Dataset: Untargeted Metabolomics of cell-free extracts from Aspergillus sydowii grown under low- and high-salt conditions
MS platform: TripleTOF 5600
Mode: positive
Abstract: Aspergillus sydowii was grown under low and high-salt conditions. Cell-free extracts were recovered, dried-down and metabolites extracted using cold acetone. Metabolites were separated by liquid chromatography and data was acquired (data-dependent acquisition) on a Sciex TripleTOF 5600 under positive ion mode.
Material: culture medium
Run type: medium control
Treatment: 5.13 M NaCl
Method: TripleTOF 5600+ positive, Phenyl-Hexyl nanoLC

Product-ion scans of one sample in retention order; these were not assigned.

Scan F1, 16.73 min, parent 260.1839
  [91.0537, 2]
  [146.1201, 11]
  [149.0802, 3]
  [150.1420, 3]
  [157.1033, 6]
  [159.1242, 3]
  [173.0151, 11]
  [176.1153, 3]
  [189.1248, 2]
  [191.9574, 3]
  [202.1091, 2]
  [214.1699, 2]
  [217.1416, 100]
  [217.1705, 3]
  [219.1574, 65]
  [237.1613, 4]
  [242.0883, 4]
  [242.1595, 3]
  [242.2507, 4]
  [255.2309, 47]

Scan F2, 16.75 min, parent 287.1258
  [111.1211, 2]
  [123.1189, 1]
  [124.1090, 1]
  [155.0714, 1]
  [173.1065, 1]
  [176.0444, 1]
  [187.1617, 1]
  [198.1504, 1]
  [199.1626, 1]
  [199.1755, 2]
  [202.1008, 2]
  [213.0493, 1]
  [216.1267, 1]
  [226.2150, 23]
  [227.1350, 1]
  [227.8877, 1]
  [241.0687, 1]
  [243.0794, 1]
  [251.1667, 1]
  [259.0785, 1]
  [269.0522, 2]
  [269.1934, 1]
  [270.2417, 11]
  [284.1811, 1]
  [287.1226, 100]

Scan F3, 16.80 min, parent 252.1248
  [75.0281, 3]
  [94.0662, 20]
  [120.0515, 2]
  [132.9644, 3]
  [140.0411, 2]
  [158.9785, 2]
  [160.9887, 3]
  [164.0711, 26]
  [164.0946, 3]
  [188.0142, 8]
  [188.9799, 4]
  [210.0751, 78]
  [216.1101, 7]
  [234.0192, 9]
  [234.1380, 66]
  [234.1520, 15]
  [234.1984, 5]
  [252.1246, 100]

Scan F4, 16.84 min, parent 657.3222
  [123.1167, 8]
  [153.0770, 1]
  [159.0682, 1]
  [216.1236, 46]
  [242.1425, 4]
  [260.1122, 5]
  [298.1884, 1]
  [298.2092, 1]
  [396.2144, 9]
  [403.1665, 6]
  [443.2061, 58]
  [443.2367, 6]
  [469.2008, 3]
  [525.2686, 2]
  [610.3392, 5]
  [657.3204, 100]

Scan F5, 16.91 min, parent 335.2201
  [123.0841, 10]
  [131.0533, 5]
  [199.1140, 18]
  [207.0747, 25]
  [207.1549, 6]
  [271.2265, 22]
  [281.1950, 15]
  [289.2268, 56]
  [299.2094, 68]
  [317.2041, 16]
  [317.2166, 8]
  [319.1923, 31]
  [335.2171, 100]

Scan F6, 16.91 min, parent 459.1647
  [69.0353, 14]
  [107.0839, 16]
  [111.0464, 26]
  [119.0858, 45]
  [129.0531, 48]
  [133.0697, 16]
  [135.0795, 30]
  [147.0668, 37]
  [151.0778, 8]
  [161.0191, 11]
  [161.0255, 39]
  [163.0387, 30]
  [171.1003, 20]
  [177.1081, 10]
  [179.0310, 12]
  [197.0777, 24]
  [202.1065, 17]
  [207.0295, 22]
  [221.0846, 11]
  [267.0596, 8]
  [281.0482, 34]
  [281.0732, 9]
  [289.0816, 9]
  [303.0835, 9]
  [307.0792, 100]
  [311.1648, 12]
  [325.0991, 18]
  [335.2259, 12]
  [356.3135, 16]
  [371.1966, 13]
  [385.1749, 10]
  [423.0250, 10]
  [423.2615, 14]
  [441.1822, 14]
  [441.2341, 11]
  [441.8018, 14]

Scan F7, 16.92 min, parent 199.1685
  [55.0569, 4]
  [69.0729, 18]
  [71.0536, 3]
  [83.0875, 6]
  [93.0735, 4]
  [111.0390, 7]
  [111.0828, 6]
  [111.1188, 100]
  [153.0934, 7]
  [157.0995, 5]
  [181.1228, 11]
  [181.1352, 4]
  [199.1721, 67]

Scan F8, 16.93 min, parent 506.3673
  [95.0874, 3]
  [109.1024, 5]
  [123.1171, 3]
  [135.1203, 6]
  [137.1430, 2]
  [149.1363, 7]
  [163.1489, 10]
  [174.0678, 3]
  [175.1489, 5]
  [177.1653, 7]
  [189.1616, 2]
  [191.1832, 6]
  [202.1015, 2]
  [217.1831, 2]
  [217.1965, 7]
  [235.2125, 5]
  [273.2609, 45]
  [291.2687, 100]
  [322.1808, 7]
  [327.2799, 3]
  [327.7037, 3]
  [383.0631, 3]
  [453.3196, 5]

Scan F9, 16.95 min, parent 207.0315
  [63.0466, 1]
  [73.0649, 1]
  [85.0618, 1]
  [105.0285, 1]
  [113.0565, 1]
  [113.0660, 2]
  [119.1051, 1]
  [121.0065, 1]
  [121.0248, 2]
  [123.1013, 1]
  [123.1162, 1]
  [127.0379, 4]
  [133.0616, 3]
  [133.1017, 1]
  [140.0170, 1]
  [147.1117, 1]
  [149.0503, 3]
  [149.0677, 2]
  [149.0941, 4]
  [161.0059, 1]
  [161.0641, 1]
  [161.0945, 2]
  [163.0739, 1]
  [165.0540, 1]
  [188.9894, 2]
  [189.0912, 1]
  [189.1089, 2]
  [189.1203, 1]
  [189.1382, 3]
  [189.1630, 3]
  [191.0031, 5]
  [207.0318, 100]

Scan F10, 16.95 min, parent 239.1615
  [119.0838, 2]
  [121.1006, 6]
  [123.0022, 7]
  [123.0888, 4]
  [127.0753, 2]
  [139.0329, 4]
  [151.0359, 9]
  [155.0636, 2]
  [161.1303, 2]
  [163.0724, 6]
  [163.0906, 2]
  [165.0170, 9]
  [165.0566, 4]
  [169.0122, 1]
  [169.0923, 3]
  [175.1107, 2]
  [179.0690, 3]
  [181.0853, 2]
  [183.1114, 3]
  [185.9045, 2]
  [193.0424, 35]
  [193.1457, 2]
  [195.0863, 3]
  [197.0785, 18]
  [197.1322, 2]
  [197.9253, 5]
  [197.9730, 6]
  [197.9898, 3]
  [203.1437, 2]
  [203.1780, 2]
  [219.1407, 5]
  [221.0837, 2]
  [221.0950, 7]
  [221.1236, 7]
  [221.1543, 31]
  [239.1598, 100]

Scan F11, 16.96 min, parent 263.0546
  [75.0267, 1]
  [125.0958, 3]
  [125.1313, 1]
  [135.0755, 1]
  [139.0422, 15]
  [142.1267, 4]
  [143.0930, 1]
  [144.0591, 1]
  [146.0796, 2]
  [174.9624, 2]
  [175.0352, 2]
  [175.1192, 1]
  [184.1298, 1]
  [193.1207, 1]
  [199.1091, 2]
  [199.1608, 3]
  [202.1460, 19]
  [203.1322, 4]
  [203.1400, 4]
  [205.0636, 2]
  [205.0780, 1]
  [205.0899, 1]
  [205.1166, 2]
  [211.1777, 2]
  [217.0854, 5]
  [217.1366, 10]
  [217.1715, 1]
  [221.1220, 1]
  [227.0981, 3]
  [227.1463, 4]
  [245.0987, 5]
  [245.1246, 1]
  [245.1455, 2]
  [245.1585, 10]
  [263.0577, 100]

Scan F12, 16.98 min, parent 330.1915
  [57.0735, 4]
  [58.0663, 3]
  [81.0682, 2]
  [115.0388, 64]
  [123.1189, 49]
  [149.1288, 10]
  [158.0477, 14]
  [158.9811, 5]
  [165.0879, 7]
  [173.0323, 4]
  [173.0513, 18]
  [173.1353, 5]
  [185.1194, 7]
  [190.0699, 86]
  [221.1494, 8]
  [230.1020, 35]
  [239.9757, 2]
  [249.1890, 9]
  [256.1159, 39]
  [274.1266, 100]
  [276.2001, 2]
  [277.2141, 81]
  [277.2358, 7]
  [283.9991, 2]
  [294.2023, 17]
  [294.2556, 9]
  [295.1796, 7]
  [295.2317, 9]
  [312.1294, 7]
  [312.1790, 29]
  [312.2001, 20]
  [312.2217, 15]
  [312.2465, 7]
  [312.2802, 10]
  [313.2133, 10]
  [330.1925, 36]
